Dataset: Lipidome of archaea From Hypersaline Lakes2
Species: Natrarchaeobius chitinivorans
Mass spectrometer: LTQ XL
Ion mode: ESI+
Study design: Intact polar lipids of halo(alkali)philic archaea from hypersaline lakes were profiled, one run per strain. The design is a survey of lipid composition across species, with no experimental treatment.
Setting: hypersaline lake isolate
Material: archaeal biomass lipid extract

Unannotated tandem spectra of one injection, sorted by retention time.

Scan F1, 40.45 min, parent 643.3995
(626.3978, 11)|(625.5515, 32)|(612.5189, 3)|(611.4968, 46)|(549.8665, 3)|
(531.5615, 16)|(475.5124, 16)|(458.3219, 4)|(457.4705, 55)|(365.1724, 16)|
(363.9637, 30)|(363.0287, 100)|(289.0932, 6)|(271.0052, 71)|(209.9374, 3)|
(209.0327, 16)

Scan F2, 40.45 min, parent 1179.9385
(1177.0377, 5)|(1162.3296, 8)|(1115.8400, 4)|(1115.1815, 6)|(968.7139, 37)|
(967.7524, 100)|(966.7556, 5)|(965.8021, 16)|(964.8082, 6)|(924.8807, 6)|
(923.7930, 10)

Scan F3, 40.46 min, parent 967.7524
(965.7556, 66)|(936.7326, 12)|(935.8022, 32)|(935.1873, 8)|(933.9123, 4)|
(675.8867, 13)|(314.9699, 100)

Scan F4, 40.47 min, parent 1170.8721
(1153.8408, 6)|(1152.9827, 45)|(1151.7417, 47)|(1125.6133, 11)|(1121.6826, 3)|
(1103.6455, 25)|(1102.9036, 4)|(1101.6667, 6)|(1100.5695, 5)|(1099.3896, 10)|
(1097.9874, 4)|(1096.9424, 86)|(1096.3101, 91)|(1035.7118, 100)|(1033.7523, 12)|
(1032.6428, 12)|(1031.6489, 10)|(996.7222, 4)|(897.6547, 4)|(784.6540, 11)|
(766.6049, 6)|(685.5891, 5)|(654.4793, 3)|(653.5052, 10)|(614.4910, 6)|
(414.3806, 3)|(385.2907, 3)

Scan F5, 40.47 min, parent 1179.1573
(1177.0399, 3)|(1175.9819, 8)|(1143.7052, 3)|(1115.2455, 3)|(1110.0205, 9)|
(1108.7505, 3)|(968.7186, 13)|(967.7440, 100)|(966.9747, 11)|(965.8358, 20)|
(964.7571, 21)|(963.7426, 6)|(923.7456, 14)

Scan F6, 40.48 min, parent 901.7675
(884.6689, 42)|(883.6745, 100)|(870.7336, 17)|(869.6530, 44)|(249.0865, 20)

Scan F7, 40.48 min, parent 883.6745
(653.5869, 4)|(604.3925, 4)|(603.3860, 20)|(586.5578, 9)|(585.4472, 57)|
(571.5688, 4)|(530.3612, 15)|(529.2471, 77)|(449.4355, 8)|(435.3801, 5)|
(249.0884, 100)|(231.0912, 16)|(216.9318, 7)

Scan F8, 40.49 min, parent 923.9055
(921.6395, 11)|(906.8738, 14)|(905.8127, 38)|(893.8023, 7)|(892.7971, 27)|
(891.8018, 60)|(813.9385, 4)|(812.8651, 16)|(811.8644, 26)|(757.8699, 6)|
(756.7683, 31)|(755.7092, 57)|(677.8884, 4)|(676.8384, 19)|(675.8261, 38)|
(645.4891, 6)|(644.4330, 32)|(643.3987, 100)|(642.5623, 16)|(641.4831, 7)|
(625.3969, 5)|(457.3304, 17)|(363.1309, 9)|(289.1595, 12)|(271.0368, 78)

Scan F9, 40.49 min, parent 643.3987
(625.5341, 15)|(612.4738, 7)|(611.4058, 18)|(549.5927, 3)|(532.2283, 3)|
(531.3851, 9)|(475.3831, 10)|(458.4706, 5)|(457.4288, 30)|(365.1329, 16)|
(364.2439, 27)|(363.0804, 100)|(289.0583, 4)|(271.1204, 34)|(209.1891, 9)

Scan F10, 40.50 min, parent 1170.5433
(1153.9268, 7)|(1152.9446, 46)|(1151.7075, 57)|(1151.0916, 5)|(1125.3112, 6)|
(1123.8369, 5)|(1122.6445, 5)|(1121.5370, 5)|(1103.6406, 27)|(1101.7087, 5)|
(1100.5020, 6)|(1099.5969, 10)|(1097.3615, 6)|(1096.5398, 100)|(1035.8337, 82)|
(1035.2019, 16)|(1033.8407, 12)|(1032.8140, 12)|(1031.7478, 26)|(941.6580, 6)|
(784.7108, 7)|(653.5504, 10)|(614.6701, 6)|(543.3370, 3)|(485.3297, 3)|
(414.3668, 3)|(385.3702, 5)|(309.2396, 4)

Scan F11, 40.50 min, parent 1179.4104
(1115.3468, 4)|(968.7764, 31)|(967.7745, 100)|(966.7280, 5)|(965.7180, 16)|
(964.7208, 14)|(963.7783, 5)|(923.8843, 9)

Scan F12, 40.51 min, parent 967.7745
(965.7158, 93)|(935.7160, 37)|(933.7419, 5)|(675.9173, 9)|(673.8934, 7)|
(315.0582, 100)

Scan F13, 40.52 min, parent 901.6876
(884.7093, 37)|(883.6650, 100)|(870.7233, 16)|(869.7307, 44)|(249.0188, 20)

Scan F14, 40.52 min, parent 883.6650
(653.9728, 3)|(604.5217, 8)|(603.5024, 19)|(586.4622, 7)|(585.3843, 69)|
(571.4214, 5)|(530.4336, 8)|(529.3663, 84)|(491.3855, 6)|(449.4770, 8)|
(435.5072, 4)|(357.0762, 5)|(337.4000, 28)|(249.0936, 100)|(231.1384, 15)|
(217.0899, 4)

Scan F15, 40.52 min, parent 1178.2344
(1176.0438, 20)|(1175.1975, 18)|(1159.6682, 3)|(1158.8247, 4)|(1157.8160, 3)|
(1110.7184, 8)|(1109.7913, 38)|(1109.0892, 16)|(1107.6519, 9)|(967.7077, 100)|
(967.0806, 9)|(965.7081, 21)|(964.8041, 38)|(963.6965, 77)|(923.8377, 8)|
(637.6844, 3)|(452.3688, 3)

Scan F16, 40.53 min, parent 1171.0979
(1153.9235, 3)|(1153.0458, 29)|(1151.7432, 15)|(1125.7886, 4)|(1104.6564, 5)|
(1103.7172, 6)|(1100.4451, 3)|(1099.4917, 3)|(1097.5175, 17)|(1096.5767, 100)|
(1036.7030, 10)|(1035.6490, 26)|(1032.7546, 5)|(997.9092, 3)|(945.7704, 3)|
(784.5436, 8)|(685.5801, 4)|(653.4991, 10)|(614.5170, 4)|(430.4582, 4)

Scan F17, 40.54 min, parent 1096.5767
(1087.5334, 4)|(1068.7079, 8)|(1067.8446, 11)|(997.8206, 24)|(996.6284, 41)|
(897.9206, 3)|(865.7873, 35)|(864.6655, 27)|(766.6295, 47)|(765.4952, 10)|
(738.6920, 3)|(654.5167, 24)|(653.4672, 100)|(634.5923, 5)|(554.5562, 16)|
(483.1962, 4)|(465.5575, 5)|(412.2483, 5)

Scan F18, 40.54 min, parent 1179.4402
(1176.9609, 6)|(1115.4031, 5)|(968.8059, 25)|(967.6667, 100)|(965.7148, 16)|
(964.8610, 20)|(963.6822, 4)|(923.8000, 5)

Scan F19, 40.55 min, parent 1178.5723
(1176.7896, 7)|(1175.7761, 12)|(1157.9241, 5)|(1109.8998, 33)|(1108.9956, 6)|
(1107.7719, 4)|(967.8006, 100)|(966.6863, 8)|(965.7424, 24)|(964.7481, 31)|
(963.8292, 63)|(963.1699, 5)|(923.6887, 4)

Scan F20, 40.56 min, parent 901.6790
(884.7668, 43)|(883.6689, 100)|(870.8230, 18)|(869.7215, 49)|(249.0993, 22)|
(231.0184, 3)

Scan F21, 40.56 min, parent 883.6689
(653.7652, 5)|(604.5781, 4)|(603.3585, 15)|(586.5201, 8)|(585.4883, 63)|
(571.3557, 4)|(530.4266, 14)|(529.2672, 81)|(491.7153, 4)|(449.3643, 5)|
(435.3181, 7)|(249.1548, 100)|(231.0957, 21)|(217.1369, 7)

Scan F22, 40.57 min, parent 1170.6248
(1153.9194, 9)|(1152.8811, 41)|(1151.7725, 60)|(1125.7690, 6)|(1122.4863, 4)|
(1121.5277, 5)|(1103.5988, 17)|(1101.6138, 5)|(1100.6710, 8)|(1099.6084, 13)|
(1096.5146, 100)|(1095.8604, 5)|(1035.6589, 54)|(1033.8816, 9)|(1032.8014, 10)|
(1031.6653, 28)|(996.7171, 4)|(784.5601, 6)|(653.6247, 8)|(614.5001, 3)|
(430.4042, 4)|(414.3166, 3)|(385.4202, 4)|(353.2752, 5)|(341.4147, 4)

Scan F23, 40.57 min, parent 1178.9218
(1177.0583, 4)|(1176.0400, 12)|(1157.9603, 3)|(1115.2341, 3)|(1110.7356, 4)|
(1110.1326, 8)|(1108.9236, 3)|(1107.9658, 4)|(967.7007, 100)|(965.7656, 16)|
(964.7495, 23)|(963.7283, 21)|(923.7375, 7)

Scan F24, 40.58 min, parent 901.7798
(884.6838, 43)|(883.6999, 100)|(870.7210, 19)|(869.7398, 46)|(249.0527, 23)

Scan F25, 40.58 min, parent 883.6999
(653.5836, 4)|(604.3808, 5)|(603.3965, 22)|(586.4839, 8)|(585.3715, 55)|
(571.4579, 4)|(530.4043, 5)|(529.4250, 79)|(449.4674, 7)|(435.5211, 7)|
(357.3161, 9)|(337.3857, 38)|(250.0075, 3)|(249.0142, 100)|(231.1818, 14)|
(217.1526, 4)

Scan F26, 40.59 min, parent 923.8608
(921.7914, 11)|(907.8865, 3)|(906.7859, 15)|(905.7625, 33)|(893.7772, 5)|
(892.7197, 24)|(891.6843, 57)|(813.8953, 3)|(812.7496, 16)|(811.7455, 27)|
(757.8262, 5)|(756.7925, 22)|(755.8188, 55)|(677.7456, 4)|(676.7902, 12)|
(675.8490, 30)|(645.5285, 5)|(644.5101, 28)|(643.4292, 100)|(642.3975, 39)|
(641.3826, 23)|(625.6185, 6)|(458.4892, 4)|(457.4211, 18)|(364.1200, 8)|
(363.0776, 21)|(289.0566, 11)|(271.0595, 74)

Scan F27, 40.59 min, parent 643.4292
(625.5444, 6)|(611.4099, 14)|(531.5507, 4)|(475.6541, 3)|(458.5185, 3)|
(457.5460, 17)|(365.1538, 22)|(364.0978, 29)|(363.0266, 100)|(271.0586, 17)|
(209.1613, 7)

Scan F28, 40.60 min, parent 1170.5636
(1154.8271, 4)|(1153.8809, 21)|(1152.8640, 48)|(1151.8424, 97)|(1151.1714, 10)|
(1125.6339, 7)|(1121.7466, 6)|(1103.6041, 17)|(1102.8096, 5)|(1101.5762, 8)|
(1100.6544, 6)|(1099.5082, 21)|(1097.5217, 5)|(1096.4747, 100)|(1035.8704, 45)|
(1035.2012, 15)|(1033.8707, 8)|(1032.7454, 14)|(1031.6954, 40)|(942.8177, 4)|
(784.8314, 4)|(685.4510, 5)|(653.6665, 7)|(614.5369, 5)|(529.4250, 4)|
(485.3779, 4)|(414.2473, 4)|(385.3998, 5)

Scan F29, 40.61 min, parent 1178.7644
(1176.8821, 6)|(1175.9645, 12)|(1158.8652, 4)|(1157.3071, 4)|(1110.8098, 5)|
(1109.9302, 10)|(1107.7007, 6)|(967.8318, 100)|(966.6400, 5)|(965.8759, 15)|
(964.7784, 30)|(963.8392, 54)|(923.7564, 4)

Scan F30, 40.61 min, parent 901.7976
(884.6389, 43)|(883.5994, 100)|(870.6486, 19)|(869.6072, 42)|(733.6207, 3)|
(249.1232, 21)

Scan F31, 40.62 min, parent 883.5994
(653.5648, 5)|(603.3904, 18)|(586.4833, 6)|(585.3868, 63)|(571.3922, 6)|
(530.4853, 13)|(529.3410, 78)|(449.5294, 10)|(435.3795, 7)|(357.3807, 5)|
(338.3099, 8)|(337.3902, 37)|(250.1880, 4)|(249.0740, 100)|(231.1372, 15)|
(216.9792, 5)|(211.1863, 3)

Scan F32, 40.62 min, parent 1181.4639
(1174.9429, 6)|(1162.8499, 7)|(1162.0337, 7)|(1143.6678, 3)|(1127.4395, 8)|
(1118.4313, 4)|(1116.3469, 12)|(1115.4890, 8)|(969.8353, 11)|(968.6921, 46)|
(967.7114, 100)|(966.4721, 4)|(652.4890, 4)

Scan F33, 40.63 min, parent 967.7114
(965.6667, 8)|(936.7272, 32)|(935.7486, 45)|(676.1433, 4)|(673.7578, 4)|
(316.0200, 6)|(315.1342, 100)

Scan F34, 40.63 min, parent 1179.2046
(1177.0131, 4)|(1175.9912, 7)|(1115.2937, 6)|(1109.9619, 5)|(968.8471, 10)|
(967.7944, 100)|(965.6741, 18)|(964.7327, 30)|(963.8193, 15)|(923.7163, 9)

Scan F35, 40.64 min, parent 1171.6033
(1154.0145, 3)|(1153.0671, 21)|(1151.8556, 17)|(1107.2812, 15)|(1103.6401, 3)|
(1096.9110, 100)|(1096.1292, 17)|(1036.8555, 5)|(1035.7830, 9)|(1032.5293, 3)|
(997.6375, 3)|(945.8618, 3)|(784.5323, 5)|(766.6768, 5)|(654.5033, 3)|
(653.4799, 7)|(614.5322, 5)|(430.4719, 4)

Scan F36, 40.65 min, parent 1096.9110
(1082.9069, 10)|(1067.7153, 19)|(1047.0405, 11)|(1038.4545, 6)|(1020.3823, 9)|
(1012.4187, 10)|(997.6600, 34)|(996.4956, 37)|(866.6090, 12)|(865.9798, 12)|
(864.8395, 18)|(768.5140, 7)|(767.5623, 15)|(766.3561, 43)|(654.5542, 43)|
(653.5524, 100)|(555.6830, 11)|(554.4756, 23)|(537.7454, 3)|(483.4731, 22)|
(370.4054, 4)

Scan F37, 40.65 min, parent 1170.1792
(1167.8547, 4)|(1153.8785, 15)|(1152.7561, 41)|(1151.7893, 100)|(1151.1371, 8)|
(1125.6229, 5)|(1121.3799, 3)|(1107.8167, 4)|(1103.5657, 12)|(1100.6945, 8)|
(1099.5714, 17)|(1096.9089, 3)|(1096.1816, 33)|(1035.5626, 45)|(1033.8103, 7)|
(1032.8170, 16)|(1031.6359, 27)|(942.6844, 3)|(941.5730, 6)|(899.6961, 6)|
(661.5077, 4)|(485.4167, 3)|(414.3147, 7)|(397.3022, 4)|(385.3238, 7)|
(341.2062, 7)|(309.3596, 4)|(265.2616, 4)

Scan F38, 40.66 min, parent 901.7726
(884.7090, 40)|(883.6412, 100)|(870.6690, 18)|(869.6926, 45)|(733.5938, 3)|
(249.1092, 21)

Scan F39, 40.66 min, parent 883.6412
(653.6323, 4)|(604.5383, 5)|(603.4267, 27)|(586.4918, 10)|(585.4999, 48)|
(530.4101, 13)|(529.3100, 75)|(491.6537, 8)|(450.6568, 3)|(449.5341, 10)|
(435.4264, 8)|(357.4205, 12)|(339.3943, 4)|(338.4108, 5)|(337.3976, 34)|
(319.2874, 5)|(249.0765, 100)|(231.1021, 12)|(217.0363, 7)

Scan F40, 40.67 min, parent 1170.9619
(1153.9340, 5)|(1153.0449, 28)|(1151.8135, 43)|(1103.7322, 5)|(1098.0649, 3)|
(1096.6451, 100)|(1035.7712, 15)|(1032.6547, 6)|(1031.7258, 6)|(784.4515, 5)|
(653.3586, 4)|(614.5154, 3)

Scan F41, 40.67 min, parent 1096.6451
(1068.9082, 5)|(1038.2303, 6)|(1029.8459, 3)|(1011.4235, 4)|(998.8359, 11)|
(997.5851, 31)|(996.6733, 58)|(866.6213, 15)|(865.6073, 15)|(864.7628, 38)|
(767.3979, 15)|(766.6351, 42)|(654.4449, 24)|(653.5027, 100)|(635.5867, 5)|
(634.7014, 3)|(625.6138, 5)|(555.4673, 7)|(554.5535, 18)|(540.4097, 4)|
(536.3165, 6)|(526.4509, 5)|(483.5626, 16)

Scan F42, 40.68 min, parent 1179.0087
(1176.9340, 6)|(1176.0697, 10)|(1158.9404, 3)|(1115.2474, 6)|(1110.6589, 7)|
(1109.8765, 13)|(1108.7194, 3)|(1107.8984, 4)|(968.7508, 7)|(967.6631, 100)|
(965.7820, 15)|(964.8410, 37)|(963.7610, 31)|(923.8633, 7)

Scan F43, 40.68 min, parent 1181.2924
(1162.8718, 14)|(1161.9714, 9)|(1127.4360, 3)|(1118.3214, 6)|(1116.9086, 4)|
(1116.0417, 21)|(1115.2969, 13)|(969.8163, 11)|(968.7995, 37)|(967.8232, 100)|
(966.8847, 7)|(925.7085, 3)|(924.8581, 3)|(923.9389, 3)|(822.5538, 4)|
(723.5748, 3)|(652.4744, 5)|(468.3398, 4)

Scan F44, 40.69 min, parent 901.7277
(884.7502, 37)|(883.6754, 100)|(870.7863, 19)|(869.7512, 44)|(249.0442, 21)

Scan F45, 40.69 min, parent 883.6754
(604.5179, 4)|(603.4056, 25)|(586.5363, 13)|(585.4626, 43)|(571.4634, 5)|
(530.5228, 12)|(529.3489, 72)|(449.4929, 8)|(435.4753, 7)|(357.3663, 7)|
(338.3464, 7)|(337.3961, 39)|(250.0784, 4)|(249.0215, 100)|(231.0868, 13)|
(216.9893, 4)

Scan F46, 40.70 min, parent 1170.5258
(1153.7690, 17)|(1152.8561, 63)|(1151.8196, 100)|(1125.3342, 4)|(1103.7739, 8)|
(1100.6636, 7)|(1099.6033, 12)|(1096.7822, 23)|(1096.1030, 28)|(1035.8356, 40)|
(1035.0626, 5)|(1033.7642, 5)|(1032.6423, 13)|(1031.5691, 23)|(957.7451, 3)|
(941.7749, 4)|(661.4570, 5)|(573.3708, 4)|(529.3787, 4)|(441.3905, 5)|
(414.4410, 5)|(397.3035, 5)|(386.4268, 3)|(385.2651, 7)|(353.3696, 5)|
(309.2498, 4)|(265.1846, 3)

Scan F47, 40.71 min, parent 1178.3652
(1176.0974, 12)|(1175.2217, 10)|(1139.9426, 3)|(1133.8683, 3)|(1109.8650, 35)|
(1108.9014, 8)|(1107.6135, 8)|(967.8682, 80)|(967.0490, 7)|(965.7507, 23)|
(964.7382, 38)|(963.6531, 100)|(923.7454, 5)

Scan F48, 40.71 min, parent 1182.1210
(1175.8749, 3)|(1175.2161, 18)|(1163.9355, 6)|(1163.0259, 9)|(1162.0338, 5)|
(1143.7830, 4)|(1128.0499, 11)|(1127.2729, 13)|(1119.4480, 5)|(1118.5472, 16)|
(1116.3965, 10)|(1115.7933, 8)|(1115.1349, 9)|(1107.9473, 11)|(1107.2352, 11)|
(1067.7321, 3)|(970.7656, 4)|(969.7457, 10)|(968.7678, 37)|(967.7700, 100)|
(822.6321, 5)|(806.7231, 3)|(723.6629, 3)|(652.3621, 4)|(636.6051, 6)|
(452.4407, 6)

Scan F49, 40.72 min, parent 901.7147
(884.6101, 40)|(883.6430, 100)|(870.6982, 16)|(869.6619, 42)|(249.0454, 20)

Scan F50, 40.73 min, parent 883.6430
(603.4556, 29)|(586.4160, 12)|(585.3340, 55)|(571.3461, 4)|(530.4586, 13)|
(529.2905, 76)|(449.3765, 9)|(435.4350, 8)|(357.3267, 7)|(337.3008, 34)|
(250.0649, 5)|(249.0346, 100)|(230.9622, 16)|(217.1307, 5)

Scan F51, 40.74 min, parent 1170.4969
(1153.9368, 15)|(1152.8408, 56)|(1151.7502, 100)|(1150.0995, 3)|(1125.7667, 4)|
(1124.9912, 3)|(1121.6533, 5)|(1103.7676, 6)|(1103.0873, 4)|(1101.7598, 5)|
(1100.6250, 6)|(1099.4661, 13)|(1096.3765, 40)|(1035.7393, 31)|(1033.6385, 6)|
(1032.7793, 8)|(1031.7585, 28)|(941.6833, 3)|(899.7527, 3)|(749.6060, 3)|
(573.4817, 4)|(485.3733, 4)|(441.2736, 4)|(414.2900, 4)|(385.3371, 6)|
(353.3466, 4)|(341.3219, 5)|(309.2550, 4)
